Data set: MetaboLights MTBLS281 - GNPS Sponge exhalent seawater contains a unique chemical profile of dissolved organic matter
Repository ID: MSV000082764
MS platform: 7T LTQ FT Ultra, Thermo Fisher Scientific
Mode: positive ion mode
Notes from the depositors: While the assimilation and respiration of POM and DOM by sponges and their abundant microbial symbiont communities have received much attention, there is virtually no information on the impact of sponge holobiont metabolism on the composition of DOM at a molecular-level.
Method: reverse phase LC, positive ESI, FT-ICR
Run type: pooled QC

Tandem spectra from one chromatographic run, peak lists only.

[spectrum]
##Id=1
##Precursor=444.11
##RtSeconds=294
| m/z | abundance |
| :-: | :-: |
| 297.972 | 36 |
| 347.206 | 35 |
| 364.224 | 60 |
| 372.129 | 35 |
| 380.780 | 59 |
| 390.083 | 34 |
| 398.069 | 74 |
| 399.160 | 80 |
| 400.127 | 145 |
| 401.195 | 32 |
| 407.124 | 58 |
| 407.998 | 102 |
| 408.985 | 221 |
| 425.083 | 395 |
| 426.147 | 999 |
| 426.946 | 524 |

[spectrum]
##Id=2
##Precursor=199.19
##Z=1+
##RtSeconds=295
| m/z | abundance |
| :-: | :-: |
| 82.879 | 58 |
| 121.109 | 87 |
| 121.974 | 57 |
| 133.109 | 44 |
| 139.093 | 93 |
| 152.898 | 134 |
| 154.018 | 48 |
| 155.014 | 50 |
| 156.022 | 51 |
| 157.940 | 302 |
| 163.140 | 100 |
| 167.083 | 128 |
| 169.122 | 60 |
| 170.927 | 84 |
| 181.032 | 999 |
| 181.968 | 296 |
| 190.175 | 82 |
| 199.191 | 462 |

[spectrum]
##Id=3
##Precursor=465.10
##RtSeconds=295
| m/z | abundance |
| :-: | :-: |
| 351.269 | 55 |
| 392.928 | 37 |
| 401.168 | 54 |
| 403.133 | 39 |
| 404.211 | 63 |
| 406.162 | 34 |
| 418.181 | 64 |
| 419.007 | 138 |
| 420.177 | 118 |
| 421.154 | 172 |
| 428.200 | 72 |
| 429.145 | 161 |
| 430.133 | 51 |
| 433.128 | 34 |
| 446.119 | 437 |
| 447.088 | 999 |
| 448.160 | 276 |
| 455.767 | 42 |

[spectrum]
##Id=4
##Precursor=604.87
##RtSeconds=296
| m/z | abundance |
| :-: | :-: |
| 461.438 | 120 |
| 516.090 | 77 |
| 524.451 | 67 |
| 525.080 | 136 |
| 542.120 | 131 |
| 557.937 | 98 |
| 559.032 | 78 |
| 560.291 | 201 |
| 561.193 | 148 |
| 565.037 | 138 |
| 568.041 | 247 |
| 568.795 | 501 |
| 585.549 | 92 |
| 586.187 | 999 |
| 586.903 | 652 |
| 587.814 | 126 |
| 588.358 | 137 |
| 592.025 | 65 |

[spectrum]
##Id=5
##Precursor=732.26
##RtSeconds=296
| m/z | abundance |
| :-: | :-: |
| 327.197 | 92 |
| 364.345 | 92 |
| 372.091 | 68 |
| 455.227 | 94 |
| 550.739 | 67 |
| 600.092 | 113 |
| 633.888 | 85 |
| 642.196 | 129 |
| 666.014 | 65 |
| 669.920 | 69 |
| 670.972 | 78 |
| 677.992 | 133 |
| 685.304 | 103 |
| 696.138 | 229 |
| 696.950 | 269 |
| 710.268 | 68 |
| 714.003 | 999 |
| 715.014 | 155 |

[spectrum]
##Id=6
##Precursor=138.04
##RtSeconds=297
| m/z | abundance |
| :-: | :-: |
| 81.968 | 312 |
| 95.009 | 300 |
| 95.877 | 999 |
| 97.039 | 231 |
| 105.946 | 35 |
| 109.080 | 88 |
| 109.948 | 814 |
| 120.089 | 482 |
| 121.039 | 751 |

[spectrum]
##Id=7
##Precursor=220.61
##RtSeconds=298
| m/z | abundance |
| :-: | :-: |
| 160.045 | 79 |
| 160.894 | 46 |
| 162.041 | 43 |
| 164.000 | 98 |
| 174.017 | 119 |
| 174.971 | 172 |
| 175.886 | 73 |
| 177.053 | 117 |
| 178.001 | 134 |
| 179.134 | 115 |
| 188.924 | 51 |
| 191.129 | 75 |
| 192.079 | 141 |
| 193.097 | 84 |
| 201.978 | 650 |
| 202.981 | 999 |
| 204.113 | 44 |
| 211.957 | 42 |

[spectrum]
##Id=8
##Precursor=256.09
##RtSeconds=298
| m/z | abundance |
| :-: | :-: |
| 101.989 | 489 |
| 102.959 | 57 |
| 150.030 | 841 |
| 163.845 | 47 |
| 179.951 | 69 |
| 182.002 | 999 |
| 195.034 | 70 |
| 196.068 | 79 |
| 210.020 | 70 |
| 211.067 | 57 |
| 212.172 | 57 |
| 220.077 | 94 |
| 223.146 | 47 |
| 224.248 | 55 |
| 228.075 | 49 |
| 237.079 | 293 |
| 238.090 | 784 |
| 239.179 | 177 |

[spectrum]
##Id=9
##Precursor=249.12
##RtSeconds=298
| m/z | abundance |
| :-: | :-: |
| 161.055 | 49 |
| 187.086 | 32 |
| 189.165 | 32 |
| 190.225 | 42 |
| 203.055 | 222 |
| 204.138 | 57 |
| 204.941 | 79 |
| 206.015 | 48 |
| 206.919 | 52 |
| 213.072 | 40 |
| 217.859 | 32 |
| 218.901 | 38 |
| 221.022 | 34 |
| 230.175 | 258 |
| 230.987 | 999 |
| 232.056 | 96 |

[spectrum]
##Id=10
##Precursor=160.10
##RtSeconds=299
| m/z | abundance |
| :-: | :-: |
| 98.037 | 138 |
| 116.136 | 41 |
| 142.055 | 999 |
| 160.099 | 208 |

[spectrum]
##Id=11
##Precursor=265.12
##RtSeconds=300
| m/z | abundance |
| :-: | :-: |
| 203.151 | 30 |
| 219.026 | 53 |
| 219.982 | 32 |
| 221.007 | 225 |
| 229.180 | 31 |
| 237.060 | 148 |
| 247.031 | 999 |
| 248.076 | 167 |

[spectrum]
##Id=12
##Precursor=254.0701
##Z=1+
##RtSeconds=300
| m/z | abundance |
| :-: | :-: |
| 83.883 | 109 |
| 101.955 | 999 |
| 103.002 | 233 |
| 129.934 | 104 |
| 162.046 | 111 |
| 179.967 | 403 |
| 180.965 | 182 |
| 194.163 | 93 |
| 208.104 | 87 |
| 209.068 | 82 |
| 210.150 | 62 |
| 210.971 | 59 |
| 213.037 | 60 |
| 219.150 | 61 |
| 222.089 | 360 |
| 236.156 | 513 |
| 237.081 | 768 |
| 238.167 | 81 |

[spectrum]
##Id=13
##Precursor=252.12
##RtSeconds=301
| m/z | abundance |
| :-: | :-: |
| 164.129 | 65 |
| 192.061 | 45 |
| 206.030 | 103 |
| 208.164 | 30 |
| 223.048 | 37 |
| 224.155 | 45 |
| 233.025 | 85 |
| 234.074 | 999 |
| 234.983 | 73 |

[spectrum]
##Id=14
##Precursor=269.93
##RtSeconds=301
| m/z | abundance |
| :-: | :-: |
| 143.993 | 78 |
| 155.961 | 69 |
| 167.970 | 55 |
| 192.157 | 57 |
| 196.190 | 102 |
| 207.001 | 61 |
| 208.060 | 70 |
| 210.095 | 95 |
| 212.035 | 60 |
| 223.102 | 98 |
| 224.183 | 97 |
| 225.075 | 70 |
| 226.216 | 71 |
| 234.142 | 67 |
| 238.076 | 63 |
| 251.091 | 571 |
| 252.024 | 999 |
| 253.070 | 140 |

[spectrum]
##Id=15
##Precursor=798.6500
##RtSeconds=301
| m/z | abundance |
| :-: | :-: |
| 263.296 | 95 |
| 391.187 | 56 |
| 499.220 | 71 |
| 507.172 | 82 |
| 547.994 | 96 |
| 549.077 | 71 |
| 591.150 | 91 |
| 606.315 | 68 |
| 621.263 | 72 |
| 695.316 | 61 |
| 716.731 | 172 |
| 739.327 | 63 |
| 754.140 | 164 |
| 761.985 | 211 |
| 762.555 | 77 |
| 770.138 | 115 |
| 780.230 | 999 |
| 781.037 | 202 |

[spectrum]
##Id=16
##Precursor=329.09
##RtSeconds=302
| m/z | abundance |
| :-: | :-: |
| 249.109 | 44 |
| 251.012 | 38 |
| 268.202 | 35 |
| 270.099 | 45 |
| 282.967 | 160 |
| 284.033 | 56 |
| 285.070 | 147 |
| 293.195 | 76 |
| 294.124 | 54 |
| 310.201 | 204 |
| 311.105 | 999 |
| 312.022 | 286 |
| 319.713 | 69 |

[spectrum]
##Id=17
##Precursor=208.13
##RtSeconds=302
| m/z | abundance |
| :-: | :-: |
| 102.948 | 88 |
| 130.960 | 999 |
| 148.061 | 30 |
| 148.970 | 475 |
| 162.116 | 67 |
| 163.077 | 53 |
| 164.119 | 43 |
| 166.139 | 109 |
| 180.003 | 113 |
| 190.056 | 462 |
| 191.239 | 88 |

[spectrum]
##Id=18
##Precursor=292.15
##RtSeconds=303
| m/z | abundance |
| :-: | :-: |
| 230.098 | 53 |
| 232.036 | 31 |
| 246.133 | 108 |
| 247.087 | 49 |
| 248.059 | 87 |
| 256.148 | 48 |
| 264.230 | 33 |
| 273.027 | 34 |
| 274.096 | 999 |
| 274.959 | 167 |

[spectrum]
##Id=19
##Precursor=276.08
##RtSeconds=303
| m/z | abundance |
| :-: | :-: |
| 202.165 | 58 |
| 204.195 | 73 |
| 212.123 | 81 |
| 214.142 | 75 |
| 216.124 | 124 |
| 217.071 | 51 |
| 218.191 | 52 |
| 226.227 | 43 |
| 230.142 | 147 |
| 231.081 | 90 |
| 232.053 | 380 |
| 240.223 | 67 |
| 245.993 | 82 |
| 248.244 | 64 |
| 257.137 | 126 |
| 258.039 | 999 |
| 259.205 | 271 |
| 261.247 | 52 |

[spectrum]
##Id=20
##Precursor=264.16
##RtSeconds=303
| m/z | abundance |
| :-: | :-: |
| 176.116 | 32 |
| 190.133 | 43 |
| 215.087 | 243 |
| 218.223 | 84 |
| 219.105 | 40 |
| 220.081 | 80 |
| 221.075 | 35 |
| 232.074 | 41 |
| 236.117 | 53 |
| 246.095 | 999 |
| 247.198 | 91 |

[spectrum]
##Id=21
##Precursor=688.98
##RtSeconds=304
| m/z | abundance |
| :-: | :-: |
| 338.138 | 57 |
| 590.213 | 142 |
| 594.690 | 106 |
| 607.731 | 80 |
| 610.106 | 59 |
| 617.570 | 82 |
| 627.220 | 85 |
| 634.935 | 96 |
| 641.911 | 55 |
| 642.938 | 126 |
| 645.256 | 331 |
| 652.217 | 170 |
| 653.045 | 160 |
| 662.019 | 58 |
| 666.703 | 135 |
| 670.173 | 917 |
| 671.085 | 999 |
| 672.119 | 85 |

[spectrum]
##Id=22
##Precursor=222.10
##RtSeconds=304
| m/z | abundance |
| :-: | :-: |
| 87.988 | 140 |
| 101.994 | 185 |
| 130.068 | 48 |
| 147.102 | 36 |
| 148.039 | 999 |
| 158.101 | 42 |
| 162.092 | 43 |
| 164.177 | 96 |
| 176.111 | 125 |
| 177.130 | 45 |
| 177.992 | 65 |
| 179.928 | 128 |
| 194.022 | 61 |
| 203.118 | 195 |
| 204.016 | 553 |
| 205.137 | 92 |
| 207.059 | 31 |

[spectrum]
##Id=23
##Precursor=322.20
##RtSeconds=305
| m/z | abundance |
| :-: | :-: |
| 122.079 | 75 |
| 123.122 | 40 |
| 192.120 | 279 |
| 208.049 | 133 |
| 234.080 | 32 |
| 236.255 | 65 |
| 260.284 | 57 |
| 261.964 | 54 |
| 276.220 | 145 |
| 277.189 | 66 |
| 278.072 | 150 |
| 279.264 | 33 |
| 286.107 | 94 |
| 287.008 | 34 |
| 294.154 | 106 |
| 299.867 | 31 |
| 304.076 | 999 |
| 305.090 | 288 |

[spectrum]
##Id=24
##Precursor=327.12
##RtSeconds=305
| m/z | abundance |
| :-: | :-: |
| 237.070 | 33 |
| 265.235 | 76 |
| 266.260 | 35 |
| 267.115 | 46 |
| 281.128 | 147 |
| 282.235 | 43 |
| 283.180 | 104 |
| 290.985 | 49 |
| 299.064 | 46 |
| 308.116 | 159 |
| 309.052 | 999 |
| 309.942 | 168 |

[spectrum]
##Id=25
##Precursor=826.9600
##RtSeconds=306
| m/z | abundance |
| :-: | :-: |
| 444.032 | 94 |
| 454.083 | 116 |
| 565.366 | 129 |
| 613.034 | 531 |
| 643.162 | 216 |
| 677.473 | 136 |
| 679.364 | 118 |
| 681.117 | 103 |
| 704.630 | 184 |
| 735.143 | 156 |
| 759.076 | 296 |
| 765.555 | 133 |
| 772.288 | 108 |
| 783.174 | 174 |
| 788.857 | 137 |
| 793.265 | 194 |
| 808.249 | 999 |
| 809.540 | 555 |

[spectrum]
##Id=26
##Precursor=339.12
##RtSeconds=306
| m/z | abundance |
| :-: | :-: |
| 222.244 | 31 |
| 276.984 | 69 |
| 277.994 | 52 |
| 279.108 | 56 |
| 292.216 | 35 |
| 293.085 | 128 |
| 294.223 | 73 |
| 295.061 | 106 |
| 303.186 | 82 |
| 307.232 | 33 |
| 311.100 | 55 |
| 320.129 | 312 |
| 321.048 | 999 |
| 322.169 | 270 |

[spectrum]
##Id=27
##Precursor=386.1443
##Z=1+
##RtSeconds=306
| m/z | abundance |
| :-: | :-: |
| 253.966 | 32 |
| 259.070 | 64 |
| 281.281 | 46 |
| 294.084 | 31 |
| 306.244 | 52 |
| 322.127 | 92 |
| 324.125 | 41 |
| 325.933 | 31 |
| 340.027 | 89 |
| 341.152 | 214 |
| 342.241 | 84 |
| 350.070 | 175 |
| 351.025 | 108 |
| 354.008 | 39 |
| 358.194 | 40 |
| 368.123 | 999 |
| 369.012 | 301 |
| 377.041 | 45 |

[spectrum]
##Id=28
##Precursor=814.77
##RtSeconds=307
| m/z | abundance |
| :-: | :-: |
| 304.037 | 180 |
| 327.082 | 138 |
| 413.321 | 152 |
| 455.053 | 244 |
| 456.954 | 110 |
| 468.299 | 185 |
| 612.082 | 148 |
| 621.605 | 297 |
| 697.305 | 108 |
| 718.091 | 151 |
| 734.042 | 337 |
| 742.558 | 168 |
| 760.227 | 215 |
| 770.143 | 809 |
| 771.273 | 136 |
| 796.047 | 999 |
| 796.792 | 128 |
| 805.257 | 474 |

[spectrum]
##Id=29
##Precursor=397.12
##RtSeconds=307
| m/z | abundance |
| :-: | :-: |
| 333.129 | 32 |
| 335.207 | 48 |
| 337.090 | 30 |
| 351.148 | 85 |
| 352.195 | 52 |
| 353.032 | 73 |
| 361.025 | 134 |
| 365.200 | 34 |
| 378.116 | 99 |
| 379.029 | 999 |
| 380.029 | 175 |

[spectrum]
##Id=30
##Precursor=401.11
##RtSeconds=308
| m/z | abundance |
| :-: | :-: |
| 275.839 | 34 |
| 301.135 | 36 |
| 323.263 | 37 |
| 327.033 | 32 |
| 339.198 | 63 |
| 339.944 | 38 |
| 340.953 | 34 |
| 355.050 | 237 |
| 356.062 | 123 |
| 357.147 | 113 |
| 358.071 | 61 |
| 365.105 | 246 |
| 371.145 | 45 |
| 373.154 | 68 |
| 382.275 | 135 |
| 383.008 | 999 |
| 384.012 | 298 |
| 392.130 | 35 |
